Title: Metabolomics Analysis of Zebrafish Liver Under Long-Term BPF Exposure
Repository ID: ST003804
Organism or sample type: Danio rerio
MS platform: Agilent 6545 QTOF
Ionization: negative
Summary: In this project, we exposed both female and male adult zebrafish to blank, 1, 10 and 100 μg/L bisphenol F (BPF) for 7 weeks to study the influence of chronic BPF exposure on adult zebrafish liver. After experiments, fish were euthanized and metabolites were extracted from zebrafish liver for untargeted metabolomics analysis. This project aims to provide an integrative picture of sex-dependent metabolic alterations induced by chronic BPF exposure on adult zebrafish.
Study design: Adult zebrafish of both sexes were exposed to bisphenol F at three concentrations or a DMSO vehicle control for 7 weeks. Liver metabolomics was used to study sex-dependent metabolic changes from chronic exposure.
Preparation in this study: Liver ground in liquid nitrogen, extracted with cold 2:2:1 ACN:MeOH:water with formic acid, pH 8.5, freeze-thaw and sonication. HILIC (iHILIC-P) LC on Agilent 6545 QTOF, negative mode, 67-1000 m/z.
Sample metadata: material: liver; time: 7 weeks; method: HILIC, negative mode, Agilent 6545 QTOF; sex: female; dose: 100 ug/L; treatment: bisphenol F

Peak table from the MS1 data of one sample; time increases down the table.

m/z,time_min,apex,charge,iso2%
966.0,1.75,3.2e2,-,-
883.5,1.75,3.1e2,-,-
69.0,1.77,3.3e2,-,-
265.1,1.77,3.1e2,-,-
227.1,1.78,3.1e2,-,-
241.1,1.80,3.1e2,-,-
150.0,1.82,4.0e2,-,-
171.1,1.83,3.5e2,-,-
81.0,1.90,3.5e2,-,-
83.0,1.95,4.0e2,-,-
105.9,2.00,2.9e2,-,-
672.3,2.05,3.9e2,-,-
239.1,2.05,2.7e2,-,-
272.9,2.08,3.9e2,-,-
127.0,2.08,3.9e2,-,-
539.3,2.08,3.9e2,-,-
123.9,2.08,3.6e2,-,-
154.9,2.20,3.9e2,-,-
144.0,2.22,3.0e2,-,-
537.2,2.25,2.6e2,-,-
171.1,2.27,3.1e2,-,-
89.0,2.33,3.7e2,-,-
188.1,2.35,3.5e2,-,-
328.1,2.35,3.5e2,-,-
189.0,2.40,3.1e2,-,-
126.9,2.41,3.6e2,-,-
256.2,2.43,3.9e2,-,-
339.9,2.48,3.8e2,-,-
236.0,2.51,2.9e2,-,-
256.2,2.56,3.3e2,-,-
221.1,2.63,3.4e2,-,-
395.0,2.66,3.6e2,-,-
149.0,2.66,3.6e2,-,-
144.0,2.70,3.2e2,-,-
312.1,2.80,3.3e2,-,-
171.1,2.81,2.8e2,-,-
256.2,2.83,3.1e2,-,-
294.1,2.90,3.4e2,-,-
81.0,2.90,3.0e2,-,-
966.0,2.93,3.5e2,-,-
99.0,2.93,3.0e2,-,-
258.9,2.95,3.9e2,-,-
384.0,2.96,3.7e2,-,-
180.0,2.96,3.6e2,-,-
198.0,2.98,3.2e2,-,-
370.0,2.98,2.9e2,-,-
197.0,3.03,4.1e2,-,-
392.1,3.08,3.9e2,-,-
586.2,3.09,3.9e2,-,-
256.2,3.11,3.2e2,-,-
297.2,3.11,3.2e2,-,-
85.0,3.11,2.6e2,-,-
279.0,3.14,3.3e2,-,-
619.2,3.16,3.9e2,-,-
136.0,3.18,3.1e2,-,-
351.0,3.28,3.2e2,-,-
85.0,3.31,3.0e2,-,-
284.3,3.34,2.7e2,-,-
173.0,3.34,2.4e2,-,-
135.0,3.36,2.9e2,-,-
403.9,3.48,4.0e2,-,-
363.1,3.54,3.7e2,-,-
85.0,3.58,3.7e2,-,-
327.0,3.58,3.5e2,-,-
150.0,3.62,3.0e2,-,-
328.0,3.66,2.5e2,-,-
123.9,3.71,3.8e2,-,-
966.0,3.71,2.6e2,-,-
85.0,3.72,3.5e2,-,-
336.9,3.76,2.8e2,-,-
101.1,3.82,3.8e2,-,-
365.0,3.82,3.5e2,-,-
219.0,3.84,2.3e2,-,-
71.0,3.86,3.6e2,-,-
123.9,3.86,2.8e2,-,-
347.0,3.86,2.6e2,-,-
190.0,3.87,3.7e2,-,-
87.0,3.87,2.4e2,-,-
126.0,3.91,2.7e2,-,-
143.1,3.94,3.7e2,-,-
239.1,4.01,2.8e2,-,-
123.9,4.06,3.6e2,-,-
966.0,4.06,2.6e2,-,-
92.0,4.07,2.8e2,-,-
470.2,4.14,3.9e2,-,-
248.1,4.19,3.6e2,-,-
560.9,4.24,3.5e2,-,-
141.0,4.25,3.2e2,-,-
524.7,4.32,3.4e2,-,-
256.1,4.32,3.2e2,-,-
514.7,4.32,3.2e2,-,-
147.0,4.35,3.2e2,-,-
194.9,4.44,3.2e2,-,-
966.0,4.45,2.4e2,-,-
336.1,4.47,4.0e2,-,-
103.0,4.47,2.8e2,-,-
151.0,4.49,3.6e2,-,-
313.1,4.50,3.5e2,-,-
203.0,4.52,3.8e2,-,-
182.1,4.52,3.6e2,-,-
149.0,4.55,3.9e2,-,-
366.1,4.62,3.8e2,-,-
87.0,4.62,2.9e2,-,-
167.9,4.64,2.8e2,-,-
101.0,4.67,3.2e2,-,-
102.1,4.69,3.6e2,-,-
169.1,4.70,3.3e2,-,-
237.1,4.70,3.2e2,-,-
92.0,4.70,2.8e2,-,-
75.0,4.72,3.9e2,-,-
171.0,4.72,3.9e2,-,-
187.0,4.72,3.9e2,-,-
168.0,4.72,2.9e2,-,-
88.0,4.75,4.0e2,-,-
85.0,4.77,2.5e2,-,-
157.1,4.79,3.5e2,-,-
232.9,4.80,3.7e2,-,-
215.1,4.84,3.9e2,-,-
92.9,4.84,3.8e2,-,-
189.0,4.84,3.3e2,-,-
180.0,4.85,3.7e2,-,-
199.8,4.85,3.4e2,-,-
140.1,4.85,3.4e2,-,-
117.0,4.85,3.3e2,-,-
136.9,4.87,3.3e2,-,-
248.1,4.89,4.0e2,-,-
169.1,4.89,2.6e2,-,-
85.0,5.00,3.6e2,-,-
169.1,5.05,3.8e2,-,-
101.0,5.05,3.5e2,-,-
237.1,5.05,3.3e2,-,-
173.1,5.17,3.8e2,-,-
185.0,5.17,3.6e2,-,-
105.9,5.17,3.2e2,-,-
293.2,5.18,3.8e2,-,-
85.0,5.18,2.9e2,-,-
189.0,5.18,2.8e2,-,-
232.9,5.20,3.3e2,-,-
205.1,5.20,2.6e2,-,-
157.1,5.22,3.6e2,-,-
175.0,5.23,2.4e2,-,-
140.1,5.27,3.0e2,-,-
157.1,5.30,3.8e2,-,-
317.0,5.30,3.0e2,-,-
81.0,5.33,2.6e2,-,-
130.0,5.33,2.3e2,-,-
174.0,5.35,4.1e2,-,-
111.0,5.37,2.5e2,-,-
145.1,5.38,3.2e2,-,-
105.9,5.40,3.0e2,-,-
377.0,5.48,3.3e2,-,-
188.0,5.48,3.2e2,-,-
121.0,5.50,4.0e2,-,-
402.0,5.52,3.7e2,-,-
87.0,5.53,3.4e2,-,-
115.1,5.55,4.0e2,-,-
210.0,5.56,3.9e2,-,-
214.1,5.56,3.2e2,-,-
158.0,5.63,3.7e2,-,-
225.1,5.65,3.9e2,-,-
360.1,5.65,3.5e2,-,-
560.9,5.66,3.7e2,-,-
376.1,5.66,2.8e2,-,-
282.0,5.66,2.6e2,-,-
130.0,5.68,2.6e2,-,-
178.0,5.70,3.2e2,-,-
237.1,5.70,2.9e2,-,-
293.2,5.73,3.2e2,-,-
111.0,5.75,3.5e2,-,-
90.0,5.75,3.4e2,-,-
229.0,5.75,3.3e2,-,-
349.2,5.78,3.9e2,-,-
117.0,5.78,3.6e2,-,-
201.0,5.78,3.4e2,-,-
132.1,5.80,2.9e2,-,-
157.1,5.81,3.4e2,-,-
376.1,5.93,3.7e2,-,-
157.1,5.95,3.6e2,-,-
121.0,5.95,3.3e2,-,-
127.0,6.03,3.4e2,-,-
880.2,6.06,2.9e2,-,-
999.1,6.08,4.0e2,-,-
111.9,6.10,2.9e2,-,-
197.0,6.16,4.0e2,-,-
105.9,6.16,3.7e2,-,-
506.1,6.16,3.1e2,-,-
239.1,6.19,2.7e2,-,-
108.0,6.23,3.6e2,-,-
165.0,6.23,3.3e2,-,-
271.0,6.28,4.0e2,-,-
293.2,6.31,3.3e2,-,-
121.0,6.31,3.1e2,-,-
481.2,6.41,3.7e2,-,-
101.1,6.43,3.7e2,-,-
109.0,6.43,3.4e2,-,-
157.1,6.48,3.2e2,-,-
560.9,6.51,3.2e2,-,-
189.0,6.61,3.7e2,-,-
89.0,6.66,3.7e2,-,-
175.1,6.86,4.1e2,-,-
560.9,6.86,2.9e2,-,-
143.1,6.86,2.8e2,-,-
203.1,6.87,4.1e2,-,-
349.2,6.87,2.8e2,-,-
83.0,6.89,3.2e2,-,-
143.1,6.97,3.2e2,-,-
157.1,6.97,2.8e2,-,-
365.1,6.99,2.9e2,-,-
731.3,7.01,4.1e2,-,-
152.0,7.01,4.0e2,-,-
162.0,7.04,3.0e2,-,-
557.1,7.11,3.9e2,-,-
96.0,7.11,2.8e2,-,-
105.9,7.14,4.1e2,-,-
193.0,7.14,3.7e2,-,-
83.0,7.16,4.0e2,-,-
194.9,7.16,3.9e2,-,-
177.0,7.17,3.8e2,-,-
129.0,7.19,3.3e2,-,-
270.0,7.22,3.1e2,-,-
383.1,7.26,4.0e2,-,-
693.2,7.26,3.4e2,-,-
549.2,7.27,4.1e2,-,-
154.0,7.36,4.1e2,-,-
538.1,7.36,2.7e2,-,-
281.1,7.36,2.5e2,-,-
774.1,7.37,3.9e2,-,-
157.1,7.42,2.6e2,-,-
930.2,7.44,3.9e2,-,-
524.0,7.45,3.9e2,-,-
399.0,7.45,3.5e2,-,-
220.0,7.47,3.3e2,-,-
699.1,7.49,4.0e2,-,-
327.0,7.50,3.8e2,-,-
560.9,7.55,3.2e2,-,-
176.9,7.55,3.1e2,-,-
143.1,7.65,3.0e2,-,-
560.9,7.72,2.4e2,-,-
763.2,7.75,2.7e2,-,-
143.1,7.89,3.1e2,-,-
157.1,7.95,2.5e2,-,-
151.0,7.99,3.6e2,-,-
81.0,8.00,3.6e2,-,-
507.0,8.04,3.7e2,-,-
163.0,8.05,3.3e2,-,-
115.1,8.05,3.3e2,-,-
96.0,8.12,2.9e2,-,-
96.0,8.42,2.8e2,-,-
81.0,8.43,3.1e2,-,-
115.1,8.45,3.8e2,-,-
143.1,8.55,2.6e2,-,-
305.6,8.58,3.6e2,-,-
483.0,8.60,3.2e2,-,-
293.2,8.63,3.5e2,-,-
96.0,8.68,3.3e2,-,-
604.1,8.68,3.1e2,-,-
175.0,8.73,2.7e2,-,-
77.0,8.76,3.8e2,-,-
81.0,8.78,2.6e2,-,-
97.0,8.88,3.4e2,-,-
167.0,8.90,4.1e2,-,-
188.9,8.90,3.7e2,-,-
436.8,9.05,4.0e2,-,-
123.9,9.05,3.0e2,-,-
358.8,9.06,3.8e2,-,-
342.8,9.13,3.8e2,-,-
184.9,9.15,3.8e2,-,-
143.1,9.25,2.6e2,-,-
188.9,9.54,3.2e2,-,-
115.1,9.56,3.4e2,-,-
121.0,9.58,2.3e2,-,-
81.0,9.71,3.0e2,-,-
154.9,9.79,3.8e2,-,-
133.0,9.98,3.1e2,-,-
97.0,10.04,3.6e2,-,-
238.9,10.17,4.0e2,-,-
115.1,10.27,3.7e2,-,-
123.9,10.31,2.6e2,-,-
293.2,10.34,3.2e2,-,-
97.0,10.56,3.4e2,-,-
560.9,10.57,2.7e2,-,-
96.0,10.65,3.9e2,-,-
157.1,10.69,2.5e2,-,-
107.9,10.70,2.6e2,-,-
96.0,10.97,3.9e2,-,-
143.1,11.00,2.9e2,-,-
560.9,11.14,3.3e2,-,-
96.0,11.28,3.5e2,-,-
116.9,11.38,2.8e2,-,-
89.0,11.58,3.9e2,-,-
85.0,11.63,2.4e2,-,-
560.9,11.72,2.6e2,-,-
194.9,11.80,3.9e2,-,-
123.9,11.83,2.9e2,-,-
115.1,12.30,2.3e2,-,-
560.9,12.31,2.5e2,-,-
194.9,12.36,2.6e2,-,-
81.0,12.48,3.1e2,-,-
283.3,12.53,3.5e2,-,-
77.0,12.61,2.9e2,-,-
250.0,12.78,2.6e2,-,-
293.2,12.94,2.5e2,-,-
339.9,12.99,2.7e2,-,-
77.0,13.04,2.8e2,-,-
133.0,13.41,2.7e2,-,-
77.0,13.42,2.9e2,-,-
133.0,13.69,2.9e2,-,-
89.0,13.71,3.4e2,-,-
283.3,13.87,2.9e2,-,-
89.0,14.02,2.9e2,-,-
234.9,14.14,2.2e2,-,-
283.3,14.40,3.0e2,-,-
337.9,14.60,3.2e2,-,-
293.2,14.97,2.8e2,-,-
123.9,15.30,2.9e2,-,-
123.9,15.43,3.5e2,-,-
293.2,15.68,2.8e2,-,-
96.0,15.99,3.6e2,-,-
107.9,16.01,3.0e2,-,-
183.0,16.14,3.7e2,-,-
491.0,16.14,2.7e2,-,-
85.0,16.16,2.8e2,-,-
281.0,16.18,3.5e2,-,-
103.0,16.31,4.1e2,-,-
491.0,16.43,3.1e2,-,-
196.0,16.46,3.7e2,-,-
129.0,16.53,2.7e2,-,-
246.0,16.74,3.5e2,-,-
196.0,16.86,3.4e2,-,-
325.0,16.89,3.0e2,-,-
491.0,17.01,2.9e2,-,-
95.0,17.04,3.1e2,-,-
85.0,17.14,3.0e2,-,-
246.0,17.55,3.3e2,-,-
183.0,17.73,3.1e2,-,-
95.0,17.76,3.0e2,-,-
85.0,17.81,3.6e2,-,-
325.0,18.18,3.0e2,-,-
491.0,18.23,3.1e2,-,-
183.0,18.33,4.0e2,-,-
129.0,18.36,2.8e2,-,-
957.0,18.43,2.2e2,-,-
129.0,18.51,3.0e2,-,-
183.0,18.53,3.1e2,-,-
85.0,18.55,3.4e2,-,-
491.0,18.65,3.1e2,-,-
196.0,18.68,3.7e2,-,-
325.0,18.70,2.9e2,-,-
95.0,18.80,3.2e2,-,-
196.0,18.85,3.1e2,-,-
95.0,19.01,2.6e2,-,-
129.0,19.21,3.1e2,-,-
85.0,19.50,3.2e2,-,-
491.0,19.61,3.4e2,-,-
246.0,19.61,3.0e2,-,-
196.0,20.11,3.2e2,-,-
85.0,20.20,3.5e2,-,-
491.0,20.21,2.8e2,-,-
246.0,20.53,3.3e2,-,-
957.0,20.78,2.5e2,-,-
246.0,20.95,3.2e2,-,-
325.0,21.05,3.8e2,-,-
491.0,21.13,3.3e2,-,-
196.0,21.20,3.4e2,-,-
95.0,21.33,3.9e2,-,-
957.0,21.63,2.7e2,-,-
95.0,21.67,3.8e2,-,-
129.0,21.70,2.8e2,-,-
129.0,21.95,2.4e2,-,-
325.0,22.00,3.4e2,-,-
246.0,22.00,3.0e2,-,-
183.0,22.10,3.3e2,-,-
957.0,22.27,2.6e2,-,-
491.0,22.37,3.2e2,-,-
246.0,22.43,3.6e2,-,-
183.0,22.43,3.2e2,-,-
325.0,22.65,2.9e2,-,-
196.0,22.68,3.2e2,-,-
129.0,22.73,3.0e2,-,-
957.0,22.73,2.7e2,-,-
95.0,22.77,3.6e2,-,-
85.0,22.87,3.1e2,-,-
95.0,23.15,3.3e2,-,-
491.0,23.20,3.8e2,-,-
129.0,23.33,3.0e2,-,-
491.0,23.45,2.9e2,-,-
85.0,23.50,2.9e2,-,-
95.0,23.55,2.8e2,-,-
957.0,23.63,2.5e2,-,-
246.0,23.67,3.0e2,-,-
325.0,23.85,3.5e2,-,-
957.0,23.89,2.7e2,-,-
